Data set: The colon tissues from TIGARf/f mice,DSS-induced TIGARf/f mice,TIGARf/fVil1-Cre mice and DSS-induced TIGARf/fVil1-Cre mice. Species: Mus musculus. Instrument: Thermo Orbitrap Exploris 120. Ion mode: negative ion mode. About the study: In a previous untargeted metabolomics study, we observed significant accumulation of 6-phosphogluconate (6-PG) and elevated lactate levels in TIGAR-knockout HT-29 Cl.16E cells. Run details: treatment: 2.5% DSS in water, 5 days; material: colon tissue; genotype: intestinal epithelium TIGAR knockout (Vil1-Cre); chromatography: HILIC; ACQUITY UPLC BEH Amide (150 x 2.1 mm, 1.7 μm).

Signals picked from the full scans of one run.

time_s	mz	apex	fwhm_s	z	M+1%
181	816.5304	1.4e6	3	1	55
181	202.0788	1.4e6	38	-	-
181	581.3919	7.9e5	4	1	35
181	93.3981	6.3e5	3	-	-
181	451.3282	5.8e5	8	1	28
181	203.0872	4.0e5	10	-	-
181	925.5483	3.5e5	3	1	61
181	93.5096	3.0e5	3	-	-
181	998.5646	2.3e5	4	1	55
181	1004.5815	2.3e5	3	1	51
181	901.5074	1.7e5	3	-	-
181	188.0407	1.7e5	5	-	-
181	573.3155	1.6e5	9	-	-
181	287.2422	3.2e5	10	-	-
181	821.5477	2.9e5	4	-	-
181	898.5336	2.4e5	3	1	59
181	928.5260	2.1e5	3	1	50
181	938.5527	2.1e5	3	1	58
181	173.0356	1.9e5	14	-	-
181	216.9251	2.9e5	42	-	-
181	920.5619	2.5e5	3	-	-
181	766.5439	2.3e5	3	-	-
181	814.5151	1.8e5	3	-	-
182	401.0874	1.2e6	3	1	22
182	174.9925	5.0e5	92	-	-
182	148.0404	2.3e5	16	-	-
182	826.5592	4.4e5	3	1	60
182	828.6136	2.0e5	3	1	47
182	836.5446	2.8e5	3	1	60
182	368.2410	2.3e5	7	-	-
182	240.9249	2.2e5	42	-	-
182	149.9867	1.9e5	6	-	-
183	176.9975	2.1e5	6	-	-
183	927.5650	1.8e5	5	1	57
183	175.0513	1.5e5	18	-	-
183	845.5638	1.1e6	4	1	51
183	825.5761	8.6e5	4	-	-
183	924.5934	7.5e5	4	1	52
183	818.5386	7.1e5	6	-	-
183	813.5474	5.0e5	3	-	-
183	93.6221	2.5e5	3	-	-
184	186.0772	2.1e5	6	-	-
184	815.5186	1.9e5	5	-	-
184	846.6154	1.8e5	4	-	-
184	900.5423	1.6e5	5	-	-
184	812.5444	9.3e5	3	-	-
185	828.5723	3.1e5	4	-	-
185	830.5892	1.6e5	3	-	-
185	802.5981	1.9e5	5	1	50
185	116.9286	1.3e6	11	-	-
185	184.0102	5.1e5	109	-	-
185	762.5060	3.8e5	3	1	51
185	142.0874	3.1e5	11	-	-
185	772.5277	3.8e5	3	-	-
186	797.5455	4.3e5	3	1	40
186	790.5147	3.2e5	4	-	-
186	799.5605	1.1e6	3	1	45
186	112.0404	6.2e5	5	-	-
186	202.0180	5.6e5	5	-	-
186	770.5129	2.1e5	3	-	-
186	415.1143	1.8e5	7	-	-
186	898.5790	9.6e5	3	1	47
186	792.5301	9.5e5	3	-	-
186	90.7314	3.4e5	3	-	-
186	896.5624	3.1e5	4	1	53
186	901.5502	2.5e5	3	1	55
186	874.5326	1.9e5	3	-	-
186	974.5642	1.7e5	4	1	42
186	90.8429	1.7e5	3	-	-
186	176.0717	1.6e5	8	-	-
186	914.5529	1.5e5	4	1	47
187	214.0333	4.0e5	12	-	-
187	130.0591	3.5e5	10	-	-
187	786.5292	2.7e5	4	1	44
187	748.5271	6.1e5	3	1	48
187	794.5370	5.2e5	5	1	41
187	309.0689	4.3e5	3	-	-
187	310.9667	4.0e5	10	-	-
187	738.5095	3.1e5	9	1	39
187	804.5726	2.2e5	3	1	59
187	875.5374	1.8e5	5	1	73
187	180.0163	1.7e5	4	-	-
187	746.5131	9.0e5	3	1	53
187	802.5571	3.7e5	3	1	62
187	287.0449	2.5e5	12	-	-
187	776.5840	1.8e5	4	1	44
188	211.0588	3.6e5	12	-	-
188	167.8369	2.0e5	24	-	-
188	793.5347	8.2e5	5	-	-
188	773.5447	4.2e5	4	1	45
188	764.4978	1.9e5	3	-	-
189	872.5631	4.1e5	3	1	52
189	791.5186	3.5e5	5	-	-
189	776.5425	2.5e5	4	-	-
189	771.5267	2.2e5	5	-	-
189	202.9874	1.9e5	71	-	-
189	145.0408	1.8e5	14	-	-
189	766.5130	3.9e5	4	1	50
189	870.5475	2.0e5	4	1	49
189	722.5128	8.2e5	3	1	47
189	149.0244	1.8e5	11	-	-
189	159.1026	2.4e5	6	-	-
190	765.5030	2.0e5	4	-	-
190	720.4969	1.7e5	3	-	-
190	212.9274	2.1e5	22	-	-
191	762.5305	6.4e5	3	1	44
191	788.5228	2.9e5	1	-	-
191	121.0295	1.2e6	5	-	-
191	764.5447	5.8e5	3	1	44
191	202.0263	3.0e5	96	-	-
191	203.0328	1.7e5	4	-	-
192	213.9263	1.8e5	39	-	-
192	89.0244	9.8e5	2	-	-
192	119.9470	7.8e5	7	-	-
192	247.8923	7.6e5	12	-	-
192	204.0000	2.2e5	25	-	-
192	94.9251	1.8e5	11	-	-
193	199.0223	2.9e5	4	-	-
193	764.5200	2.4e5	2	-	-
193	143.9915	9.8e5	12	-	-
193	89.0244	9.6e5	2	-	-
193	117.0193	4.7e5	3	-	-
193	191.8581	2.9e5	14	-	-
193	275.0085	2.7e5	3	-	-
193	201.9970	2.5e5	3	-	-
193	189.0040	1.6e5	3	-	-
193	762.5058	5.5e5	2	1	51
193	116.9725	4.5e5	11	-	-
193	203.0231	4.5e5	111	-	-
193	359.0142	1.7e5	16	-	-
194	170.8874	2.0e5	11	-	-
194	211.9292	4.4e5	50	-	-
194	374.9917	4.4e5	60	-	-
194	197.9064	2.6e5	12	-	-
194	249.8917	2.0e5	11	-	-
194	736.5143	1.6e5	2	1	38
194	218.8765	9.0e5	14	-	-
194	195.9334	4.0e5	10	-	-
194	189.8615	3.5e5	13	-	-
194	237.9503	2.9e5	41	-	-
194	266.9153	2.7e5	9	-	-
194	92.9280	2.3e5	9	-	-
194	246.8951	2.3e5	12	-	-
194	463.0118	1.8e5	12	-	-
194	194.9557	3.2e5	14	-	-
194	220.8730	2.9e5	11	-	-
194	738.5082	2.8e5	3	1	46
194	167.8367	2.6e5	3	-	-
194	118.9696	1.6e5	10	-	-
195	222.9522	6.1e5	15	-	-
195	210.9308	3.0e5	16	-	-
195	231.9435	2.0e5	8	-	-
195	198.9081	1.9e5	9	-	-
195	225.9266	1.3e6	8	-	-
195	192.9588	8.5e5	16	-	-
195	736.4878	1.6e5	2	1	48
195	197.9302	1.6e5	8	-	-
196	476.2780	3.4e5	9	1	33
196	163.8403	6.4e5	26	-	-
196	79.9574	2.6e5	1	-	-
196	173.8316	2.6e5	25	-	-
197	116.9286	9.4e5	3	-	-
197	243.0180	3.4e5	4	-	-
197	292.8881	1.6e5	4	-	-
197	195.8552	1.1e6	26	-	-
197	79.9574	6.9e5	1	-	-
197	263.9698	3.3e5	4	-	-
197	319.9061	2.3e5	3	-	-
197	512.9639	1.6e5	3	-	-
197	278.9592	6.7e5	4	-	-
197	403.0103	6.1e5	4	1	14
197	279.9566	4.7e5	3	-	-
197	323.9820	4.7e5	4	-	-
197	164.0176	3.9e5	3	-	-
197	431.0285	3.8e5	3	-	-
197	485.0138	2.2e5	4	-	-
197	310.9791	2.2e5	3	-	-
197	257.9093	2.2e5	3	-	-
197	444.9802	2.0e5	2	-	-
197	405.9848	1.9e5	4	-	-
197	806.0182	1.7e5	3	-	-
197	611.0182	1.6e5	2	-	-
198	298.8821	1.0e6	2	1	10
198	529.0167	8.3e5	2	1	17
198	721.0407	7.6e5	2	1	26
198	422.9321	7.4e5	2	1	27
198	255.9124	6.7e5	3	-	-
198	699.0592	6.4e5	2	1	32
198	425.0118	6.3e5	3	1	16
198	620.0105	5.7e5	3	1	17
198	222.9739	5.7e5	4	-	-
198	677.0767	5.7e5	2	1	27
198	427.9865	5.4e5	3	-	-
198	715.0254	5.4e5	2	1	36
198	326.9566	5.0e5	4	-	-
198	136.8916	4.8e5	3	-	-
198	551.0072	4.2e5	3	-	-
198	295.8830	4.1e5	3	-	-
198	254.9147	3.7e5	4	-	-
198	507.0152	3.7e5	3	-	-
